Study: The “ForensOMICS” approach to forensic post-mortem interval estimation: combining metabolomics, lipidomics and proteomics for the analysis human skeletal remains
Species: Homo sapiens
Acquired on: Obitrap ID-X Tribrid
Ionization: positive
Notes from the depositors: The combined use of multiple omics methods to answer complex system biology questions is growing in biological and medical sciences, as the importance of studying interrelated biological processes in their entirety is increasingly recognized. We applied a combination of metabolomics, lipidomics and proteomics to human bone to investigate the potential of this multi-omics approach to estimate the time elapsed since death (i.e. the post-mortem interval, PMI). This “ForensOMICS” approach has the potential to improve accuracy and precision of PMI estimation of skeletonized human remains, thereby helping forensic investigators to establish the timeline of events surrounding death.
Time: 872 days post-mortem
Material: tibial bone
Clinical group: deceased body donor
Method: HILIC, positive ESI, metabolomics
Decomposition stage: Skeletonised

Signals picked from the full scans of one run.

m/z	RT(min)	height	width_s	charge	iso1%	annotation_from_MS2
242.2107	3.02	7.1e5	5	1	13	C14H28NO2+
145.0967	3.03	6.8e6	5	1	7
329.2506	3.06	6.9e5	12	-	-
328.2472	3.08	3.3e6	12	-	-	C18H34NO4+
252.1586	3.08	6.5e5	4	1	17	C14H22NO3+
243.1332	3.10	1.2e6	4	1	13
130.1586	3.10	1.0e6	6	-	-
355.2584	3.13	8.9e5	5	1	21
258.2055	3.16	6.0e5	5	1	17	C14H28NO3+
330.2629	3.17	7.3e6	5	1	20	C18H36NO4+
323.2320	3.17	1.7e6	5	1	17	C18H31N2O3+
302.2316	3.17	7.7e5	5	1	14	C16H32NO4+
402.2327	3.18	5.5e5	5	1	20
130.1585	3.25	1.1e6	5	-	-
316.2836	3.26	1.3e6	5	1	21	C18H38NO3+
115.1225	3.26	9.1e5	3	1	7	C6H15N2+
236.0998	3.27	9.4e5	5	1	11
197.0914	3.27	5.5e5	5	1	10	C9H13N2O3+
330.2630	3.39	1.8e6	6	1	19	C18H36NO4+
188.1276	3.39	1.4e6	5	1	12
130.1586	3.40	9.4e5	16	-	-
153.1382	3.41	5.7e5	4	1	11	C9H17N2+
139.0496	3.50	1.3e7	5	1	7	Urocanic acid, C6H6N2O2 [M+H]+
288.2159	3.55	1.0e6	5	1	13	C15H30NO4+
126.0545	3.57	5.5e5	5	-	-	C6H8NO2+
126.0545	3.67	5.3e5	10	-	-	C6H8NO2+
116.0702	3.71	1.7e6	5	1	5	C5H10NO2+
174.1232	3.75	7.1e5	5	1	9	C7H16N3O2+
105.0695	3.77	1.2e6	3	1	9
102.1022	4.05	1.7e6	4	1	6
130.0858	4.06	6.4e5	4	1	6	C6H12NO2+
346.2580	4.10	3.2e6	28	1	22	C18H36NO5+
126.0545	4.10	5.4e5	5	-	-	C6H8NO2+
160.1075	4.11	2.0e7	5	1	6	C6H14N3O2+
232.1535	4.14	1.0e6	6	1	11	CAR 4:0, C11H21NO4 [M+H]+
143.0810	4.25	5.8e5	6	1	7	C6H11N2O2+
118.1222	4.39	9.5e5	4	1	6	C6H16NO+
195.0870	4.41	1.4e6	5	1	8	C8H11N4O2+
637.4662	4.42	1.2e6	28	2	67
681.4921	4.42	1.1e6	28	2	75
659.4795	4.42	1.0e6	47	1	38
703.5053	4.42	9.6e5	29	2	91
571.4271	4.42	8.3e5	46	2	60
769.5444	4.42	8.0e5	6	2	72
549.4143	4.42	7.8e5	38	-	-
126.0545	4.42	5.8e5	19	-	-	C6H8NO2+
667.4770	4.42	5.5e5	96	2	85
645.4637	4.42	5.5e5	66	-	-
791.5574	4.42	5.2e5	6	1	40
187.1435	4.56	1.7e6	5	1	11	C9H19N2O2+
593.4403	4.73	9.9e5	94	1	28
601.4376	4.73	6.4e5	6	-	-
260.2211	4.74	5.9e5	6	1	18	C14H30NO3+
126.0545	4.78	5.5e5	7	-	-	C6H8NO2+
128.0814	4.87	2.9e6	6	1	6	C5H10N3O+
130.1590	4.98	8.0e5	4	-	-
659.9813	5.04	9.5e5	12	-	-
527.4013	5.04	6.0e5	188	-	-
579.4246	5.04	5.6e5	12	-	-
623.4507	5.04	5.6e5	20	-	-
492.2442	5.09	9.2e5	6	1	20
137.0453	5.12	1.4e6	5	1	5
137.0453	5.17	8.7e5	3	-	-
114.0657	5.20	1.5e6	6	1	5	C4H8N3O+
160.1327	5.27	1.2e6	7	1	10	C8H18NO2+
121.0643	5.39	3.1e6	6	1	8	C8H9O+
615.4532	5.39	1.0e6	65	2	71
725.5187	5.39	8.9e5	50	2	79
747.5319	5.39	8.1e5	12	-	-
593.9420	5.39	5.7e5	70	-	-
104.1066	5.48	9.5e6	5	1	0
105.1099	5.48	5.9e5	6	-	-
104.1068	5.52	5.2e6	3	-	-
112.0865	6.16	9.3e5	5	1	6
130.0970	6.18	5.8e6	7	1	6	C5H12N3O+
792.0592	6.18	5.2e5	50	-	-
204.1224	6.31	1.5e6	7	1	10	Acetylcarnitine, C9H17NO4 [M+H]+
130.1586	6.38	1.6e6	86	-	-
155.0810	6.42	2.6e6	6	1	8	C7H11N2O2+
168.1126	6.42	8.2e5	5	1	6
137.0705	6.42	6.4e5	5	1	9	C7H9N2O+
432.2793	6.42	6.3e5	25	-	-
476.3053	6.42	5.8e5	40	1	25
537.6745	6.42	5.2e5	4	3	53
493.2279	6.51	2.2e6	6	1	25
146.1169	6.64	7.6e6	7	1	7
493.2283	6.84	5.2e6	5	1	25
190.1432	6.86	1.0e6	6	1	11	C9H20NO3+
112.0501	6.97	6.7e5	2	-	-	Cytosine, C4H5N3O [M+H]+
494.8104	7.05	1.7e6	40	1	14
471.7944	7.05	9.5e5	39	-	-
303.8827	7.08	5.6e5	36	1	9
713.3119	7.28	5.3e5	5	1	33
118.0970	7.30	8.0e5	4	1	6	C4H12N3O+
130.1585	7.30	7.9e5	18	-	-
550.2491	7.34	1.7e6	6	1	29	C25H36N5O9+
116.0814	7.34	6.7e5	5	1	5	C4H10N3O+
154.0970	7.41	8.9e5	5	1	9	N-Acetylhistamine, C7H11N3O [M+H]+
141.0653	7.50	1.5e7	5	1	0
123.0548	7.50	6.8e6	5	1	6	C6H7N2O+
